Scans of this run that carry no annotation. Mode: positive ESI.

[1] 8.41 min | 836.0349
807.9975 999
836.0450 461
494.7923 201
217.0503 170
675.9804 159
290.8976 158
431.1128 155
254.9905 153
250.1775 142
808.9943 141
710.4103 139
330.9805 133
510.2029 133
543.9668 128
682.4788 127
563.5006 124
384.0590 118
440.0236 118
705.4407 113
509.2239 101
461.7831 99
451.3230 87
414.9661 82
706.0370 82
391.8865 80
524.1600 80
790.3915 73
685.3557 70
742.0995 70
249.1130 65
647.3758 65
300.8901 63
561.4713 63
721.5573 63
833.4521 63
716.4449 60

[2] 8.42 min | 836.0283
807.9985 999
836.0358 633
809.0054 389
589.5289 156
265.2508 150
254.8298 148
562.5070 125
361.2751 123
313.1082 118
834.0773 118
808.0650 112
256.9550 110
412.0347 108
214.8839 106
443.0053 106
605.1436 104
833.2534 97
706.4334 93
233.1671 91
259.1994 85
546.3610 66
833.0185 57
508.2067 55

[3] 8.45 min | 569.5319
569.5350 999
551.5193 236
401.9814 149
220.9752 146
295.1956 146
306.8934 145
217.0828 143
316.2391 127
227.0351 124
567.3345 124
366.7186 120
371.2836 120
373.3117 114
274.9606 104
313.2083 104
317.2163 98
445.0009 92
247.8769 82
334.2472 82
506.3730 79
358.9235 66
331.2215 64
512.3337 63
440.9259 48

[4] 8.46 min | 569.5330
569.5314 999
317.2487 160
454.9252 141
311.1142 137
313.2052 115
200.9615 111
507.8840 109
332.2265 96
212.0323 93
302.1569 93
499.1199 91
331.3078 88
406.2730 81
566.5568 80
336.3042 79
313.2862 77
514.9904 77
318.2575 72
320.8973 59
492.1257 56
566.8991 51
376.4514 49
331.2124 43
553.5061 36

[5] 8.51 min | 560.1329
560.1321 999
301.0609 205
358.0697 169
227.0472 157
286.0125 133
300.0615 127
357.0764 112
287.0047 112
302.0603 84
226.0469 81
288.0057 79
285.0208 73
356.0770 73
303.0224 66
224.0583 62
225.0610 59
269.9809 57
223.0622 56
360.0660 53
229.0433 52
229.0159 51
270.9707 49
284.0466 49
364.0393 48
225.0429 48
317.0773 43
299.0623 42
357.1375 42
305.0165 40
359.0633 39
227.0203 39
371.1080 39
303.0643 37
337.1054 35
374.0855 34
545.1043 33

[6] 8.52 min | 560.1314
560.1298 999
227.0378 168
225.0571 164
358.0741 145
302.0611 123
268.9937 95
224.0650 92
361.0273 87
284.0447 77
359.0616 77
226.0574 75
287.0094 67
283.0474 65
360.0733 61
356.0680 58
286.0101 57
303.0619 53
357.0686 53
306.0125 52
300.0595 51
301.0566 50
355.0643 45
228.0550 45
229.0345 45
299.0667 43
288.0197 42
289.0103 38
208.0365 37
376.0736 37
210.1858 36
293.2065 36
286.9056 36
363.0151 31
487.3117 30
358.1097 29
344.0214 28

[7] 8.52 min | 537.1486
355.0700 999
285.0110 956
299.0618 713
225.0433 623
223.0626 480
266.9999 341
281.0489 260
268.9810 252
357.0725 252
356.0715 246
227.0275 193
286.0095 192
287.0042 187
300.0632 176
371.0990 169
303.0168 126
282.0558 113
373.0828 99
268.0042 96
283.0462 95
226.0466 93
358.0683 82
301.0621 80
228.0450 76
207.0368 61
208.0423 54
286.2203 54
305.0175 53
344.9787 52
304.0267 50
375.0811 50
300.1025 49
243.0538 47
284.2871 47
247.9289 41
182.1196 40

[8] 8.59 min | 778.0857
693.9977 999
449.9594 169
695.9869 114
623.8773 110
774.1053 110
575.5189 109
737.6243 109
335.2488 99
285.0073 93
425.3371 91
694.9943 91
243.1673 90
354.0170 87
337.7671 86
370.7632 80
741.5677 80
421.2425 79
340.2225 77
465.1571 76
462.2773 74
594.4972 74
374.8093 68
581.9655 68
347.2817 66
444.9515 66
636.5175 66
499.1850 65
562.9902 63
760.4632 63
507.1226 58
758.4718 58
553.4363 56
344.9763 51
284.2933 48
554.0140 48
257.1159 46

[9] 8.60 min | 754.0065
711.9514 999
712.9599 151
296.9069 145
325.1726 129
713.9722 128
553.3606 102
399.2284 99
430.6734 98
525.4776 98
314.8800 96
480.8014 96
567.4212 96
319.2284 91
256.8218 88
296.1552 86
528.0457 77
647.3848 77
714.9703 76
563.5172 74
579.9378 74
581.9378 73
664.8458 68
196.8685 65
735.4895 64
515.7449 62
391.8464 58
560.9868 55
712.0876 55
277.1506 39
560.7876 39

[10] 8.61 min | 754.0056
711.9512 999
713.9600 233
579.9293 164
291.1017 117
531.9490 111
432.7046 100
313.1591 88
563.5468 87
677.0268 78
597.4875 74
733.5089 73
409.9403 70
552.4992 70
217.0874 66
207.0916 63
715.5339 61
430.6808 56
610.0345 55
712.9572 53
327.1557 48
567.2285 48
434.2079 46
524.4780 46
717.5345 46
441.7222 43
653.1354 41
707.4204 41
665.0186 38
714.0287 38
710.0087 37

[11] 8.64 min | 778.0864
693.9951 999
694.9998 204
359.0243 184
637.7167 128
678.4443 117
416.0298 102
489.0663 101
392.6717 86
326.9724 84
684.3171 84
570.0671 80
327.2939 79
226.0473 78
601.4885 78
223.0651 77
295.2012 76
415.0548 76
266.1732 74
496.0938 74
225.0528 70
273.1878 69
401.9859 65
464.0674 65
606.9832 61
629.4290 61
429.0895 61
419.3570 59
468.9673 59
547.6722 58
575.5062 53
344.9747 52
621.8349 52
603.5420 48
374.7324 45
490.0422 45
467.9605 44

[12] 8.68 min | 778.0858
693.9934 999
695.0172 147
272.8451 119
715.0513 109
758.4720 102
437.8130 97
256.8198 94
450.9724 81
562.9796 80
355.0769 74
603.5428 73
251.1276 70
357.0601 70
435.2769 69
478.2210 69
507.0636 69
494.2352 63
225.0418 60
523.4664 60
399.2871 59
415.0424 58
561.9525 58
371.2480 57
557.9762 53
711.4732 52
733.9510 51
541.9733 50
300.0612 49
459.0743 46
489.0571 46
380.9006 45
563.1732 45
581.9852 45
400.9773 44
426.3667 44
359.0247 40

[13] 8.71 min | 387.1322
299.0625 999
281.0532 279
283.0308 277
301.0606 220
300.0596 218
281.1265 91
282.0540 86
267.0018 76
265.0179 68
285.8107 57
207.0334 57
292.0422 56
322.1475 50
284.0257 49
368.4023 46
213.0117 42
384.3296 39
287.0121 38
385.2581 37
267.9998 35
269.0023 34
239.0947 33
384.2158 33
227.0244 32
333.2627 31

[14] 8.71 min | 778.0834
693.9883 999
256.9526 164
736.0109 122
695.0032 112
245.9589 109
212.9778 107
739.4173 103
464.1651 90
735.9509 79
741.0483 79
321.1339 78
369.0800 78
676.0055 78
413.2669 76
475.8027 75
490.6585 75
322.9995 72
679.0808 72
741.3845 72
177.1635 71
492.8715 70
662.9626 70
330.9908 67
335.0097 67
550.9404 64
591.4911 64
564.5020 62
644.0506 62
357.9255 53
444.6590 53
295.9462 50
512.2287 50
625.5193 50
368.7285 43
626.2353 43
252.9685 34

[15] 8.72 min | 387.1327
299.0641 999
300.0568 266
281.0539 206
283.0285 131
225.0473 129
301.0624 92
282.0480 91
266.9949 72
226.0497 51
266.0222 49
285.0262 48
227.0196 42
265.0265 34
299.1122 32
284.0290 30

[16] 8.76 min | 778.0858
693.9927 999
357.0555 157
694.9807 155
355.0704 119
207.9940 102
756.4660 101
279.8899 96
359.0188 95
185.0775 93
297.9471 93
576.9647 93
493.0224 85
722.4779 83
742.4413 82
223.0803 78
589.5018 76
404.2217 74
315.2314 73
343.0251 72
504.0253 72
432.7069 70
551.5258 66
438.2876 65
551.2588 64
654.9792 62
275.1589 60
323.1349 60
415.0406 57
455.6773 56
523.4647 56
585.9496 54
645.4009 54
256.9518 53
761.3143 52
755.9836 51
775.4620 49

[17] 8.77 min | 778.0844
693.9913 999
359.0214 141
219.0867 114
355.0702 102
535.0369 100
357.0555 97
475.0106 94
535.2114 89
355.2662 88
284.0343 84
416.0373 84
694.9960 71
415.0393 70
554.9821 70
761.3450 68
285.0106 66
417.0360 66
360.0546 64
360.0197 64
301.0651 62
344.9833 62
492.3864 62
561.9994 62
654.7623 62
523.4955 61
340.2894 60
528.8647 60
345.9799 58
480.1894 58
353.2354 55
511.5307 55
406.8459 54
418.9871 53
227.0252 53
589.5082 53
410.8645 50

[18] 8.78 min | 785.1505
785.1465 999
184.0765 85
361.0311 75
359.0081 73
419.9997 73
268.9773 70
300.0555 63
417.0403 63
362.0268 61
358.0710 59
517.4819 59
348.2875 59
355.0742 58
357.0636 58
469.2952 57
421.0076 56
429.1133 56
430.0915 56
371.0998 52
431.0767 50
599.1016 50
415.0396 49
433.0942 49
541.9597 47
588.7194 45
722.9955 45
704.4454 44
419.0187 43
782.6296 43
491.0465 42
589.3931 41
617.5475 41
557.9834 40
477.0148 40
782.5754 40
416.0420 39

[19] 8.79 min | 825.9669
825.9658 999
822.0041 164
683.8635 72
577.5381 65
689.3687 63
561.4799 62
823.0309 61
399.1285 60
249.1826 58
269.1133 57
352.7913 57
322.7099 54
605.7779 54
639.0517 53
689.9855 52
305.9830 49
327.9122 49
823.4756 49
461.2797 45
367.2325 44
677.9523 43
720.1428 43
562.4533 41
395.2203 38
576.7878 38
582.9868 38
683.1523 37
810.5267 37
746.9974 36
589.5367 35
606.7106 29
551.2993 29
674.7418 21

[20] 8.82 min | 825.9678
825.9786 999
457.7219 92
577.9111 87
268.0704 76
821.9941 74
516.1148 71
385.0450 68
776.4734 68
235.2438 64
471.9942 55
235.0709 51
769.5134 51
582.9178 49
560.6949 48
402.9864 47
697.4577 46
312.2585 44
529.4464 44
331.0227 41
469.3080 41
315.0234 41
385.2205 39
482.1100 39
705.4196 38
771.6075 37
657.4020 36
374.9231 35
770.3755 35
822.5947 33
307.1759 30
823.0236 30
725.6844 29
369.9299 28
437.1885 27
591.1119 23

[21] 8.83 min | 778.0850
693.9882 999
695.0072 297
537.4794 124
256.9611 116
561.9694 103
504.9095 102
409.9314 96
413.2711 96
509.2420 96
224.1454 93
503.2690 88
696.0318 84
547.1941 82
294.8287 80
695.9893 69
699.9323 68
690.9742 65
339.2933 62
776.4910 62
776.5334 62
491.0649 61
355.0798 59
491.2033 58
615.9163 58
690.0539 58
775.5326 58
535.3607 53
637.4908 51
689.4171 51
357.0743 50
720.8745 49
739.4194 46
408.9932 45
413.1842 41
502.2429 39
678.6714 39

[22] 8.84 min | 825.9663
825.9690 999
822.0781 80
693.9874 65
359.8961 64
822.0179 64
592.5804 59
823.0620 55
824.0302 55
463.8457 53
575.5122 53
387.2515 52
822.9999 51
431.0075 50
468.9860 48
566.1813 48
693.9305 47
728.9729 44
284.8119 43
648.4306 43
549.4854 42
392.2293 41
374.8302 40
689.9877 38
804.8880 34
405.1532 32
739.4293 31
432.6951 30
731.7463 30
401.2778 29
621.4469 29
682.4391 29
694.9387 29
311.2598 26
552.0264 26
469.8503 26
787.0383 26

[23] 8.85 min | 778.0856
693.9917 999
695.0230 173
694.9801 123
227.0247 105
741.4351 104
760.4605 95
309.0029 90
523.4761 90
522.1282 89
776.4562 89
428.2329 86
432.6969 86
215.1292 85
520.5779 83
603.5017 82
563.4920 80
445.7626 78
228.8787 76
582.9193 76
489.0464 75
415.0311 72
379.1947 67
692.4772 62
735.0112 61
385.2462 60
488.1601 60
507.2677 60
758.5804 58
462.7843 57
561.9530 57
369.7859 55
441.1274 54
589.5239 54
514.9357 53
657.3590 50
743.4681 50

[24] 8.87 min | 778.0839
693.9978 999
694.9988 368
368.1724 185
359.0303 120
596.1849 119
553.0111 113
506.9690 106
666.1277 106
385.1764 98
741.4395 94
360.0137 93
498.0812 92
447.9670 85
376.8796 83
606.5460 83
527.9514 82
577.4493 82
320.9594 80
361.7704 80
383.3110 79
528.1377 76
330.9178 75
453.0451 75
575.5178 74
695.2462 73
649.4311 70
385.2702 68
657.0137 68
313.0756 66
344.7802 66
577.5208 65
736.5423 65
423.1222 64
501.2013 64
256.8111 62
694.0702 62

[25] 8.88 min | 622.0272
622.0334 999
540.0146 319
264.9125 209
620.4258 192
316.9907 141
559.0637 113
620.3603 107
585.3082 105
179.0239 103
326.9108 100
523.4611 100
397.1907 94
477.9729 86
413.9787 81
499.8673 81
619.0660 81
491.3652 73
618.3922 68
620.2083 57
353.9946 47

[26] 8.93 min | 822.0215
822.0161 999
803.8964 197
671.0542 181
265.0654 179
447.9175 169
517.3575 160
770.9594 156
364.1747 148
461.1626 128
416.9862 124
277.0934 120
501.3685 116
653.9119 114
436.3102 110
402.8287 106
384.0630 104
519.6596 102
638.5745 102
819.5533 100
548.1390 97
714.1746 97
752.0078 93
693.2611 83
700.9805 73
778.3908 67
700.2784 63
819.5189 57

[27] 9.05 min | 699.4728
699.4796 999
603.5394 372
265.2604 200
182.1100 186
599.4794 161
593.2574 153
390.6896 127
291.1537 119
396.8606 119
677.9347 119
583.0264 117
312.2964 116
276.8097 112
598.4941 112
614.2042 112
627.9853 111
429.0855 107
447.0936 106
563.3543 106
454.1549 102
386.7637 97
697.6569 97
605.5370 96
579.5216 90
696.4540 90
532.4089 85
245.8266 80
696.4963 80
697.1005 80
697.5129 80
521.8887 79
665.9299 77
649.4225 69
429.2058 65
601.5099 65
696.6318 64

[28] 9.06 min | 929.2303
929.2325 999
355.0701 882
361.0196 563
357.0618 548
356.0732 527
299.0722 501
925.0262 493
297.0858 491
431.0799 434
301.0612 340
415.0282 327
300.0632 306
371.0973 306
342.0174 304
430.1068 279
926.0295 279
549.5065 232
287.0069 217
345.9904 215
372.1064 206
416.0492 204
184.8832 193
376.0809 191
547.9922 189
298.0973 181
374.0869 181
446.1276 179
348.8773 168
224.1560 162
373.0715 153
268.9812 151
410.9349 151
303.0230 147
355.1995 147
503.1016 145
658.1287 145

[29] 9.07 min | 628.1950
355.0709 999
299.0631 747
285.0112 576
356.0717 465
359.0284 461
223.0648 360
357.0660 263
225.0419 251
300.0647 219
341.0158 183
360.0235 155
286.0104 139
303.0207 133
226.0424 123
281.0523 119
268.9909 112
267.0011 105
287.0038 100
429.0803 94
282.0481 90
301.0588 90
371.0993 83
342.0229 82
361.0250 80
227.0238 69
374.0864 66
304.0240 65
358.0760 64
283.0267 59
339.0439 50
209.0122 49
267.9994 48
245.0262 41
297.0857 41
239.0995 40
358.2967 40

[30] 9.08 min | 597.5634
597.5670 999
331.3057 177
295.2894 144
345.2844 141
251.0089 128
332.3130 126
457.0565 116
326.3099 111
364.8645 100
341.6758 97
285.0097 81
535.4092 80
315.1892 78
405.1721 74
299.0594 71
536.3876 70
194.9964 60
579.5782 59
357.0798 50
582.5637 37

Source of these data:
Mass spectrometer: maXis
Study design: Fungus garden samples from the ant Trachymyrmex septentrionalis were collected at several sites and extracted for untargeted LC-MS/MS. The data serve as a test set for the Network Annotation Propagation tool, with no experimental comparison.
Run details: run type: standard; method: C18 reversed phase, ESI, maXis Q-TOF
Dataset: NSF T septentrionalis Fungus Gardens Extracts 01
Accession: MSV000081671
